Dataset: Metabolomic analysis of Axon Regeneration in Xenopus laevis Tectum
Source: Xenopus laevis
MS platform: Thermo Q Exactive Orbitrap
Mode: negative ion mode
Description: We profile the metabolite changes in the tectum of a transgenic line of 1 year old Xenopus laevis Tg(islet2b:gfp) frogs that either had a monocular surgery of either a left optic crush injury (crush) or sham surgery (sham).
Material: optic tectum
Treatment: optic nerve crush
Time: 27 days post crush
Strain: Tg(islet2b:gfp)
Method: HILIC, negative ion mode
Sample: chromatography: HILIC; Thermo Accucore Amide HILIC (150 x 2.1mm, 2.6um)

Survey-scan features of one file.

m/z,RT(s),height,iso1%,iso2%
262.9764,719,3.7e3,-,-
344.9794,719,3.5e3,-,-
150.9407,719,3.4e3,-,-
123.9011,719,3.4e3,-,-
298.0967,719,3.4e3,-,-
236.0960,719,3.1e3,-,-
305.9635,719,3.0e3,-,-
238.9317,719,2.9e3,-,-
172.9407,719,2.9e3,-,-
223.8493,719,2.7e3,-,-
88.0028,719,2.6e3,-,-
144.9909,719,2.6e3,-,-
177.8442,719,2.5e3,-,-
203.7988,719,2.3e3,-,-
162.9816,719,2.0e3,-,-
154.8977,719,2.0e3,-,-
166.9236,719,1.9e3,-,-
157.8622,719,1.8e3,-,-
89.0232,719,1.7e3,-,-
232.1091,719,1.6e3,-,-
172.8672,720,2.2e4,-,-
174.9555,720,1.3e4,-,-
212.9789,720,3.9e3,-,-
441.6818,720,2.9e3,-,-
439.6845,720,2.8e3,-,-
161.8750,720,2.4e3,-,-
157.8703,720,2.2e3,-,-
178.8148,720,1.7e3,-,-
170.8702,723,3.3e4,-,-
189.8576,723,3.0e4,-,-
180.9725,723,2.2e4,-,-
180.8991,723,1.6e4,-,-
384.9359,723,3.0e3,-,-
332.9223,723,1.5e3,-,-
201.8017,724,1.7e4,-,-
193.8151,724,9.8e3,-,-
68.9944,724,1.8e3,-,-
203.7988,725,1.6e3,-,-
789.4947,726,1.7e3,-,-
190.9280,727,4.1e4,-,-
